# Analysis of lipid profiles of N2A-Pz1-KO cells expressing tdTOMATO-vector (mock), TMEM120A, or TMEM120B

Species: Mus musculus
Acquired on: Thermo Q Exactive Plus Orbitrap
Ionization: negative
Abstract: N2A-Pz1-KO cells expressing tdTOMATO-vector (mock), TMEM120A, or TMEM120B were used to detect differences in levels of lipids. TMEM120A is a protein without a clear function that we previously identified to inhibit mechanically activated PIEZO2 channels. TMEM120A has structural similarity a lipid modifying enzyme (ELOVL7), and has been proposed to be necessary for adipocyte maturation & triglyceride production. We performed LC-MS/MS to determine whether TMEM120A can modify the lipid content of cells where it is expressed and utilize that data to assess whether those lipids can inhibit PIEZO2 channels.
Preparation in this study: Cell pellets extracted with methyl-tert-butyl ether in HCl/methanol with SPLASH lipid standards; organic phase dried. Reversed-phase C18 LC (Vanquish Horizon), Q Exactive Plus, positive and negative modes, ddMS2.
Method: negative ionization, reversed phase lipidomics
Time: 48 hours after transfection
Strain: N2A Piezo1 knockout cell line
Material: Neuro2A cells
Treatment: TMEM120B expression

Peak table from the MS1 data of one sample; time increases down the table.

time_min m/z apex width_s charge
14.66 1043.599 2.6e5 10 1
14.66 1030.578 2.3e5 10 -
14.66 717.714 1.7e5 10 1
14.66 837.638 1.5e5 12 -
14.66 863.653 1.4e5 11 1
14.66 565.520 1.0e5 17 -
14.66 841.617 1.0e5 11 -
14.66 1127.598 9.9e4 10 1
14.66 766.572 7.9e4 9 -
14.66 641.536 7.1e4 15 -
14.66 799.661 6.4e4 4 -
14.66 297.280 5.5e4 11 -
14.66 696.599 5.1e4 8 -
14.67 596.562 1.8e5 10 -
14.67 863.688 9.7e4 13 -
14.67 654.579 9.5e4 9 -
14.67 748.565 6.4e4 9 -
14.67 1003.560 5.8e4 8 -
14.67 639.604 5.7e4 8 -
14.67 1089.621 5.6e4 4 -
14.67 701.594 4.7e4 6 -
14.68 507.514 3.1e5 20 1
14.68 955.713 2.4e5 13 -
14.68 969.757 2.1e5 10 -
14.68 927.610 2.0e5 10 1
14.68 763.612 9.4e4 10 1
14.68 668.575 7.4e4 11 -
14.68 232.975 5.0e4 4 -
14.68 201.113 4.4e4 15 -
14.68 849.665 1.8e5 12 -
14.68 824.620 1.3e5 16 1
14.68 571.534 1.3e5 9 1
14.68 695.596 9.5e4 11 -
14.68 937.732 7.6e4 11 -
14.68 910.693 7.6e4 10 -
14.68 742.657 7.4e4 9 -
14.68 1039.797 6.5e4 9 -
14.68 1046.573 6.4e4 10 -
14.68 612.529 5.7e4 6 -
14.68 312.291 4.5e4 4 -
14.68 1013.781 4.3e4 5 -
14.69 667.552 2.0e5 11 1
14.69 840.614 1.9e5 11 -
14.69 935.724 1.8e5 14 -
14.69 685.464 1.3e5 9 2
14.69 996.775 1.0e5 11 -
14.69 768.675 6.2e4 6 -
14.69 1045.605 4.8e4 5 -
14.69 269.088 4.8e4 7 -
14.69 594.963 4.6e4 19 -
14.69 566.523 4.3e4 6 -
14.69 655.582 4.1e4 5 -
14.70 691.553 9.3e4 15 -
14.70 786.630 9.2e4 8 -
14.70 597.566 7.0e4 11 -
14.70 958.677 5.3e4 7 -
14.70 201.025 4.7e4 7 -
14.70 822.288 4.3e4 4 -
14.71 345.282 1.5e5 41 -
14.71 850.668 1.0e5 14 1
14.72 936.728 1.8e5 13 -
14.72 995.772 1.3e5 12 -
14.72 899.725 9.3e4 10 -
14.72 866.630 7.6e4 15 -
14.72 1040.800 4.1e4 5 -
14.73 877.675 3.0e5 13 1
14.73 742.635 2.5e5 9 -
14.73 970.760 1.5e5 9 -
14.73 611.526 1.4e5 11 -
14.73 581.562 1.1e5 10 -
14.73 685.603 8.3e4 10 -
14.73 624.919 6.0e4 10 -
14.73 499.452 5.4e4 4 -
14.73 622.578 5.1e4 6 -
14.73 297.280 4.5e4 5 -
14.74 621.593 2.2e5 13 1
14.74 657.594 1.9e5 10 1
14.74 435.421 9.5e4 11 -
14.74 820.608 8.8e4 7 -
14.74 749.591 8.3e4 10 -
14.74 621.474 8.1e4 12 -
14.74 962.747 6.8e4 11 -
14.74 777.627 6.7e4 12 -
14.74 313.164 5.2e4 4 -
14.74 933.726 4.6e4 8 -
14.74 762.626 4.5e4 11 -
14.75 881.687 7.3e4 11 -
14.75 888.600 6.1e4 8 -
14.75 204.940 4.2e4 8 -
14.75 785.628 3.1e5 10 -
14.75 658.571 1.8e5 10 -
14.75 698.472 1.3e5 10 2
14.76 657.579 2.3e5 10 -
14.76 905.663 2.1e5 14 -
14.76 685.564 1.8e5 11 1
14.76 789.773 1.5e5 9 -
14.76 1010.707 1.1e5 11 1
14.76 878.644 1.1e5 15 -
14.76 694.572 9.4e4 15 -
14.76 880.644 6.1e4 6 -
14.76 565.439 6.0e4 15 -
14.76 461.015 5.3e4 23 -
14.76 900.728 5.2e4 11 -
14.76 900.597 5.1e4 6 -
14.76 882.623 5.0e4 6 -
14.77 984.692 1.7e5 12 1
14.77 657.547 1.4e5 11 1
14.77 717.568 1.3e5 10 -
14.77 990.720 9.5e4 10 -
14.77 965.708 9.3e4 13 -
14.77 931.712 6.7e4 11 -
14.77 525.471 6.5e4 11 -
14.77 315.229 5.8e4 7 -
14.78 664.624 9.9e4 10 -
14.78 412.286 7.0e4 16 -
14.78 735.608 6.7e4 8 -
14.78 691.566 6.3e4 14 -
14.78 750.594 5.7e4 10 -
14.78 848.678 5.1e4 7 -
14.78 778.615 5.1e4 5 -
14.78 932.638 4.1e4 7 -
14.79 755.607 2.9e5 16 -
14.79 717.617 1.4e5 14 -
14.79 646.605 9.0e4 12 1
14.79 874.693 7.6e4 13 -
14.79 790.775 7.1e4 7 -
14.79 789.644 6.5e4 6 -
14.79 912.708 6.2e4 4 -
14.79 698.564 5.2e4 6 -
14.79 809.607 4.7e4 5 -
14.79 505.423 4.6e4 8 -
14.79 659.530 4.5e4 6 -
14.80 684.588 2.2e5 10 1
14.80 524.468 1.9e5 11 -
14.80 631.507 1.8e5 11 1
14.80 952.706 1.5e5 13 -
14.80 964.705 1.5e5 14 -
14.80 646.616 1.4e5 8 -
14.80 681.526 1.2e5 11 -
14.80 806.600 9.9e4 9 1
14.80 749.576 8.9e4 10 -
14.80 772.625 8.8e4 13 -
14.80 702.533 8.4e4 4 -
14.80 659.576 7.9e4 10 -
14.80 620.599 7.0e4 8 -
14.80 589.497 5.7e4 7 -
14.80 875.640 5.0e4 3 -
14.80 976.705 4.3e4 6 -
14.81 699.560 1.5e5 8 1
14.81 880.684 1.1e5 11 -
14.81 708.544 1.1e5 11 1
14.81 904.661 8.0e4 12 -
14.81 765.627 7.5e4 12 -
14.81 990.816 7.2e4 9 1
14.81 732.633 5.3e4 5 -
14.81 756.610 1.5e5 15 1
14.81 639.630 1.3e5 10 1
14.81 879.648 9.8e4 12 -
14.81 686.471 8.0e4 15 -
14.81 568.495 7.7e4 11 -
14.81 718.585 6.9e4 15 -
14.81 613.541 4.7e4 8 -
14.82 826.635 3.3e5 15 -
14.82 693.569 1.8e5 12 -
14.82 767.586 9.8e4 9 -
14.82 711.982 8.8e4 9 -
14.82 931.679 7.6e4 13 -
14.82 425.427 7.0e4 10 -
14.82 752.680 6.6e4 9 -
14.82 690.642 6.2e4 10 -
14.82 647.618 5.8e4 8 -
14.82 293.179 5.1e4 3 -
14.83 741.626 2.9e5 13 -
14.83 658.526 2.2e5 11 -
14.83 732.652 1.2e5 11 1
14.83 660.522 8.5e4 12 -
14.83 953.710 8.5e4 12 -
14.83 887.725 7.6e4 11 -
14.83 505.499 6.6e4 26 -
14.83 718.571 6.3e4 9 -
14.83 773.628 5.0e4 9 -
14.83 783.595 4.3e4 6 -
14.83 791.544 4.2e4 5 -
14.84 657.523 3.2e5 11 -
14.84 743.584 2.3e5 10 -
14.84 460.330 7.7e4 330 -
14.84 727.610 5.8e4 12 -
14.84 877.655 5.1e4 10 -
14.84 467.303 4.5e4 7 -
14.84 849.601 4.2e4 3 -
14.85 827.638 1.8e5 12 -
14.85 726.662 9.5e4 15 -
14.85 531.439 5.8e4 9 -
14.85 991.724 5.5e4 9 -
14.85 353.342 5.1e4 39 -
14.86 997.787 2.4e5 11 -
14.86 958.618 1.7e5 10 1
14.86 443.066 6.4e4 56 -
14.86 820.606 6.2e4 18 -
14.86 477.027 5.2e4 77 -
14.86 724.646 5.0e4 3 -
14.86 651.912 4.2e4 6 -
14.87 760.626 2.5e5 11 1
14.87 725.575 1.9e5 10 1
14.87 697.611 1.9e5 10 1
14.87 1158.603 1.1e5 11 -
14.87 711.480 8.2e4 19 -
14.87 520.518 8.1e4 13 -
14.87 756.654 6.3e4 8 -
14.87 1047.586 5.9e4 8 -
14.87 999.794 5.7e4 10 -
14.87 761.351 5.3e4 6 -
14.88 1117.652 1.6e5 10 1
14.88 957.649 1.5e5 11 -
14.88 659.518 1.1e5 11 -
14.88 263.950 4.3e4 8 -
14.88 1031.591 1.7e5 10 1
14.88 1023.802 8.9e4 12 -
14.88 1017.658 5.6e4 9 -
14.88 924.708 5.4e4 11 -
14.88 724.487 5.3e4 12 -
14.88 313.294 5.2e4 6 -
14.89 533.530 3.3e5 12 1
14.89 1074.606 2.1e5 10 -
14.89 519.514 1.8e5 12 -
14.89 760.348 1.2e5 9 -
14.89 711.579 7.4e4 21 -
14.89 700.325 7.2e4 11 -
14.89 1159.606 6.4e4 10 -
14.89 776.342 5.1e4 7 -
14.89 233.103 5.0e4 6 -
14.90 475.452 1.7e5 10 1
14.90 864.701 1.4e5 8 -
14.90 670.591 1.1e5 8 1
14.90 710.559 9.7e4 11 1
14.90 876.652 8.4e4 7 -
14.90 891.684 6.3e4 17 -
14.90 656.598 5.9e4 11 -
14.90 636.594 4.9e4 7 -
14.91 699.480 3.4e5 18 2
14.91 684.543 2.8e5 11 1
14.91 998.791 1.6e5 11 -
14.91 759.762 1.4e5 12 1
14.91 615.513 9.0e4 11 -
14.91 713.573 8.1e4 11 -
14.91 1041.620 6.8e4 11 -
14.91 667.635 6.6e4 9 -
14.91 686.974 6.0e4 15 -
14.91 931.597 4.3e4 6 -
14.92 916.704 1.8e5 16 -
14.92 769.601 1.2e5 9 1
14.92 1075.610 1.1e5 10 -
14.92 950.726 7.4e4 13 -
14.92 996.618 6.9e4 9 -
14.92 1024.806 6.3e4 9 -
14.92 752.596 5.9e4 5 -
14.92 944.698 5.8e4 11 -
14.93 712.487 3.1e5 16 2
14.93 312.291 1.9e5 12 -
14.93 954.721 1.7e5 17 -
14.93 700.485 1.7e5 22 -
14.93 906.710 1.6e5 13 -
14.93 890.716 1.5e5 12 -
14.93 812.656 1.3e5 10 1
14.93 868.645 8.6e4 10 -
14.93 689.574 8.4e4 9 -
14.93 665.572 7.8e4 11 -
14.93 853.656 7.5e4 11 -
14.93 865.669 7.0e4 15 -
14.93 570.539 6.8e4 7 -
14.93 719.585 6.7e4 12 -
14.93 724.578 6.5e4 19 -
14.93 978.721 6.3e4 10 -
14.93 602.565 6.2e4 13 -
14.93 970.713 6.0e4 10 -
14.93 864.665 5.6e4 10 -
14.93 204.940 5.4e4 24 -
14.93 669.567 4.9e4 5 -
14.93 467.006 4.8e4 4 -
14.93 494.502 4.2e4 10 -
14.94 720.652 1.6e5 10 1
14.94 687.632 1.1e5 9 -
14.94 597.557 1.1e5 9 -
14.94 288.998 8.5e4 217 -
14.94 1155.596 7.0e4 11 -
14.94 1133.646 6.0e4 8 -
14.94 547.545 4.7e4 4 -
14.94 437.436 1.5e5 11 1
14.94 490.892 1.4e5 339 -
14.94 901.741 7.2e4 9 -
14.94 270.252 6.8e4 237 -
14.95 683.541 1.8e5 10 -
14.95 700.989 1.1e5 15 -
14.95 751.593 7.6e4 11 -
14.96 595.587 3.2e5 8 1
14.96 942.721 6.5e4 15 -
14.96 1148.339 5.9e4 7 -
14.96 271.228 5.2e4 7 -
14.96 225.150 4.5e4 6 -
14.97 463.452 1.2e5 10 1
14.97 847.864 1.2e5 10 1
14.97 917.707 9.8e4 17 -
14.97 501.467 8.4e4 10 -
14.97 537.552 7.4e4 13 -
14.97 686.616 6.0e4 4 -
14.97 1135.332 5.7e4 7 2
14.97 316.907 5.5e4 42 -
14.98 610.598 2.3e5 10 1
14.98 733.600 2.1e5 11 1
14.98 695.584 9.4e4 11 -
14.98 567.536 9.1e4 7 -
14.98 723.572 8.1e4 10 -
14.98 1129.594 6.7e4 13 -
14.98 880.660 6.3e4 12 -
14.98 908.676 6.0e4 15 -
14.98 651.912 5.9e4 42 -
14.98 473.282 4.6e4 4 -
14.98 520.351 4.4e4 4 -
14.99 639.557 2.3e5 10 1
14.99 790.656 1.1e5 6 -
14.99 995.615 9.3e4 11 -
14.99 966.721 8.0e4 12 -
14.99 1149.346 6.7e4 12 2
14.99 624.106 6.0e4 9 -
14.99 780.584 4.7e4 7 -
15.00 1012.723 1.9e5 16 -
15.00 914.724 1.6e5 12 1
15.00 257.240 1.1e5 20 -
15.00 831.819 8.0e4 8 -
15.00 725.495 1.3e5 18 2
15.00 986.708 7.0e4 13 1
15.00 696.588 5.2e4 6 -
15.00 910.654 4.8e4 8 -
15.01 852.653 1.3e5 11 -
15.01 808.616 8.7e4 8 1
15.01 796.263 4.1e4 7 -
15.02 549.561 2.7e5 20 1
15.02 906.676 1.9e5 16 1
15.02 259.999 1.7e5 479 -
15.02 648.631 1.7e5 8 1
15.02 488.895 1.6e5 399 -
15.02 819.831 1.2e5 11 1
15.02 595.542 6.3e4 34 -
15.02 653.583 5.6e4 8 -
15.02 652.616 5.4e4 6 -
15.02 438.440 4.6e4 3 -
15.02 687.479 4.2e4 8 2
15.03 734.667 2.8e5 11 1
15.03 743.641 2.3e5 11 1
15.03 692.657 1.8e5 10 1
15.03 648.620 1.2e5 9 -
15.03 677.630 9.9e4 8 -
15.03 685.580 8.6e4 11 -
15.03 721.599 6.2e4 9 -
15.03 832.822 6.0e4 12 -
15.03 201.113 4.8e4 4 -
15.03 855.671 4.7e4 11 -
15.03 738.503 4.5e4 7 -
15.04 993.739 1.2e5 13 -
15.04 878.667 7.4e4 10 -
15.04 1148.842 5.5e4 11 -
15.04 791.660 5.2e4 9 -
15.04 728.561 4.5e4 20 -
15.04 1038.738 4.3e4 13 -
15.05 659.539 9.1e4 11 -
15.05 289.031 6.3e4 195 -
15.05 793.658 4.6e4 9 -
15.06 240.983 2.8e5 281 -
15.06 637.625 2.5e5 16 1
15.06 1025.818 1.1e5 9 1
15.06 649.624 6.6e4 11 -
15.06 980.736 5.3e4 16 -
15.06 313.078 5.3e4 4 -
15.06 737.642 5.2e4 9 1
15.06 740.678 4.5e4 10 -
15.07 676.626 2.0e5 8 -
15.07 992.736 2.0e5 14 -
15.07 933.693 1.9e5 17 1
15.07 645.561 1.4e5 10 1
15.07 1013.726 1.2e5 15 1
15.07 293.179 6.7e4 133 -
15.07 1150.351 6.4e4 5 -
15.07 427.054 6.3e4 108 -
15.07 688.612 4.9e4 8 -
15.07 686.583 4.7e4 4 -
15.07 1162.353 4.5e4 6 2
15.07 467.303 4.4e4 33 -
15.07 932.689 4.2e4 12 -
15.07 713.997 3.2e5 16 2
15.07 430.871 1.9e5 441 -
15.07 686.559 8.9e4 11 -
15.07 854.668 7.1e4 12 -
15.07 745.599 6.6e4 10 -
15.07 686.472 4.4e4 4 -
15.07 241.145 4.2e4 9 -
15.07 1148.339 4.1e4 4 -
15.08 466.471 4.6e4 16 -
15.09 257.240 1.1e5 6 -
15.09 685.592 1.0e5 11 -
15.09 486.898 8.9e4 282 -
